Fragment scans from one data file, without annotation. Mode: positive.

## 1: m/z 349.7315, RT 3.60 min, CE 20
mz 154.0863, rel 15
mz 172.0969, rel 23
mz 215.1391, rel 11
mz 256.1753, rel 12
mz 299.6997, rel 32
mz 300.2014, rel 9
mz 319.2052, rel 17
mz 340.7262, rel 30
mz 341.2287, rel 10
mz 349.7316, rel 100

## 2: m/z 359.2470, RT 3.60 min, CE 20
mz 102.0914, rel 14
mz 154.0863, rel 17
mz 172.0969, rel 41
mz 215.1392, rel 12
mz 265.1891, rel 100
mz 328.7208, rel 46
mz 329.2223, rel 15
mz 350.2419, rel 67
mz 350.7434, rel 24
mz 359.2471, rel 68

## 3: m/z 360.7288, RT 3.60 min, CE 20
mz 154.0863, rel 5
mz 172.0969, rel 37
mz 173.1003, rel 3
mz 263.1602, rel 18
mz 275.1839, rel 11
mz 315.1970, rel 17
mz 315.6986, rel 5
mz 351.7230, rel 3
mz 352.2149, rel 3
mz 360.7285, rel 100

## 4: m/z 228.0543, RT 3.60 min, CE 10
mz 183.1129, rel 1
mz 210.0439, rel 3
mz 228.0544, rel 100

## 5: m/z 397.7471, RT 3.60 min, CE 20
mz 154.0863, rel 2
mz 166.1074, rel 11
mz 172.0969, rel 18
mz 263.1602, rel 12
mz 312.2023, rel 9
mz 312.7041, rel 3
mz 315.1970, rel 13
mz 315.6984, rel 4
mz 367.2341, rel 3
mz 397.7471, rel 100

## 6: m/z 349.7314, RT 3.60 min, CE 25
mz 127.0866, rel 23
mz 154.0862, rel 100
mz 172.0968, rel 73
mz 197.1285, rel 22
mz 215.1389, rel 48
mz 256.1751, rel 36
mz 269.1734, rel 30
mz 299.6997, rel 72
mz 340.7262, rel 31
mz 349.7317, rel 54

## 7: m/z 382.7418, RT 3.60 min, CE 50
mz 82.0653, rel 5
mz 110.0602, rel 5
mz 110.0966, rel 11
mz 118.0864, rel 9
mz 126.0915, rel 6
mz 154.0864, rel 100
mz 155.0896, rel 7
mz 172.0970, rel 18
mz 197.1287, rel 30
mz 270.1815, rel 5

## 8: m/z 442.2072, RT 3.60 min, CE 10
mz 58.0654, rel 1
mz 442.2070, rel 100

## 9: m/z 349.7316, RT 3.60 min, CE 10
mz 172.0969, rel 1
mz 299.7001, rel 1
mz 319.2051, rel 1
mz 340.7265, rel 4
mz 341.2281, rel 1
mz 349.7316, rel 100

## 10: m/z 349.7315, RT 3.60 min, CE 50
mz 110.0965, rel 7
mz 126.0913, rel 5
mz 127.0866, rel 12
mz 153.1023, rel 11
mz 154.0863, rel 100
mz 155.0896, rel 7
mz 171.1127, rel 11
mz 184.1206, rel 9
mz 196.1445, rel 17
mz 197.1285, rel 21

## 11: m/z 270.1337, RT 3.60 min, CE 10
mz 85.0284, rel 2
mz 127.0389, rel 1
mz 135.0028, rel 4
mz 211.0599, rel 8
mz 219.0176, rel 1
mz 229.0017, rel 4
mz 247.0124, rel 9
mz 247.8705, rel 1
mz 251.2001, rel 1
mz 270.1334, rel 100

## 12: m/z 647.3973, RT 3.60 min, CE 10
mz 646.6119, rel 1
mz 647.3969, rel 100

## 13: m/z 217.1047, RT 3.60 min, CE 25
mz 72.0810, rel 4
mz 97.0286, rel 2
mz 105.0701, rel 3
mz 126.0915, rel 1
mz 149.0122, rel 2
mz 171.1128, rel 2
mz 198.1126, rel 2
mz 200.1282, rel 3
mz 203.0248, rel 2
mz 217.1048, rel 100

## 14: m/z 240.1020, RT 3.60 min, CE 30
mz 89.0596, rel 1
mz 196.1122, rel 1
mz 240.1020, rel 100

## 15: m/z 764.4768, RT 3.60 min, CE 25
mz 197.1283, rel 37
mz 215.1389, rel 72
mz 263.1603, rel 26
mz 288.1916, rel 58
mz 306.2022, rel 89
mz 459.2813, rel 100
mz 502.3234, rel 66
mz 550.3443, rel 38
mz 593.3868, rel 21
mz 764.4755, rel 66

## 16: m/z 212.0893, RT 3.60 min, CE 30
mz 56.9648, rel 1
mz 70.0652, rel 2
mz 71.0605, rel 1
mz 113.9637, rel 2
mz 134.0965, rel 1
mz 142.0862, rel 1
mz 151.0364, rel 1
mz 169.0966, rel 1
mz 194.0922, rel 1
mz 212.0894, rel 100

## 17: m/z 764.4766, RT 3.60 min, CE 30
mz 154.0862, rel 31
mz 197.1283, rel 79
mz 215.1389, rel 100
mz 263.1600, rel 33
mz 270.1811, rel 21
mz 288.1916, rel 82
mz 306.2020, rel 75
mz 379.2547, rel 26
mz 459.2811, rel 52
mz 502.3231, rel 29

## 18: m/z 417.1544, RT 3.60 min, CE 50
mz 154.0863, rel 7
mz 166.0175, rel 16
mz 184.0281, rel 64
mz 185.0315, rel 3
mz 202.0387, rel 11
mz 210.0438, rel 15
mz 228.0544, rel 100
mz 229.0577, rel 5
mz 246.0649, rel 44
mz 247.0683, rel 3

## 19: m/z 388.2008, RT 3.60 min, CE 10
mz 106.0483, rel 7
mz 129.1008, rel 2
mz 187.1066, rel 14
mz 215.1016, rel 23
mz 216.1054, rel 2
mz 335.6792, rel 2
mz 379.1952, rel 19
mz 379.6875, rel 16
mz 380.1887, rel 6
mz 388.2006, rel 100

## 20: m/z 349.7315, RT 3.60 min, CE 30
mz 127.0866, rel 18
mz 154.0862, rel 100
mz 171.1128, rel 17
mz 172.0968, rel 34
mz 184.1206, rel 16
mz 197.1285, rel 22
mz 215.1390, rel 27
mz 269.1733, rel 16
mz 297.1920, rel 14
mz 299.6996, rel 13

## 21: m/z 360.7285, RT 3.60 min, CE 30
mz 154.0862, rel 65
mz 172.0968, rel 100
mz 173.1002, rel 7
mz 184.1206, rel 31
mz 197.1284, rel 6
mz 214.1550, rel 6
mz 221.1389, rel 6
mz 230.1541, rel 6
mz 263.1601, rel 20
mz 315.1969, rel 6

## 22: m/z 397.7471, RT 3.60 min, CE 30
mz 154.0862, rel 57
mz 166.1074, rel 54
mz 172.0968, rel 100
mz 173.1001, rel 7
mz 184.1206, rel 14
mz 214.1550, rel 8
mz 263.1601, rel 28
mz 312.2023, rel 8
mz 315.1970, rel 15
mz 367.2339, rel 37

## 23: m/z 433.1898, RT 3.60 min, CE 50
mz 70.0654, rel 9
mz 86.0966, rel 62
mz 102.0551, rel 9
mz 110.0966, rel 16
mz 118.0864, rel 10
mz 154.0863, rel 100
mz 155.0898, rel 10
mz 172.0969, rel 33
mz 197.1285, rel 48
mz 270.1815, rel 12

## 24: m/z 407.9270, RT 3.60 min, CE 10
mz 407.1148, rel 1
mz 407.3264, rel 2
mz 407.9267, rel 100
mz 408.2611, rel 67
mz 408.3822, rel 1

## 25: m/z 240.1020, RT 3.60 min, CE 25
mz 89.0597, rel 1
mz 240.1019, rel 100

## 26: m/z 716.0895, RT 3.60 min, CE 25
mz 104.0530, rel 93
mz 130.0686, rel 15
mz 175.0900, rel 85
mz 203.0850, rel 77
mz 245.0768, rel 15
mz 316.1142, rel 18
mz 318.1118, rel 37
mz 447.1552, rel 15
mz 711.8365, rel 15
mz 716.0891, rel 100

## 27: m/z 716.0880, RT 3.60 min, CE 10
mz 712.3346, rel 1
mz 716.0882, rel 100

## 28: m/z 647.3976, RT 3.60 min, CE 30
mz 154.0864, rel 15
mz 172.0969, rel 23
mz 197.1286, rel 26
mz 263.1602, rel 17
mz 288.1919, rel 12
mz 367.2339, rel 30
mz 385.2445, rel 100
mz 459.2806, rel 21
mz 476.3077, rel 70
mz 647.3970, rel 84

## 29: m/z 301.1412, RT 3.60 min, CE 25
mz 72.0808, rel 46
mz 86.0965, rel 14
mz 89.0597, rel 33
mz 133.0859, rel 18
mz 157.1336, rel 28
mz 171.0052, rel 23
mz 185.1282, rel 22
mz 189.0157, rel 59
mz 221.0030, rel 19
mz 301.1410, rel 100

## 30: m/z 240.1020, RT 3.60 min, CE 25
mz 89.0594, rel 2
mz 240.1020, rel 100

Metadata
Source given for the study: Homo sapiens
Study: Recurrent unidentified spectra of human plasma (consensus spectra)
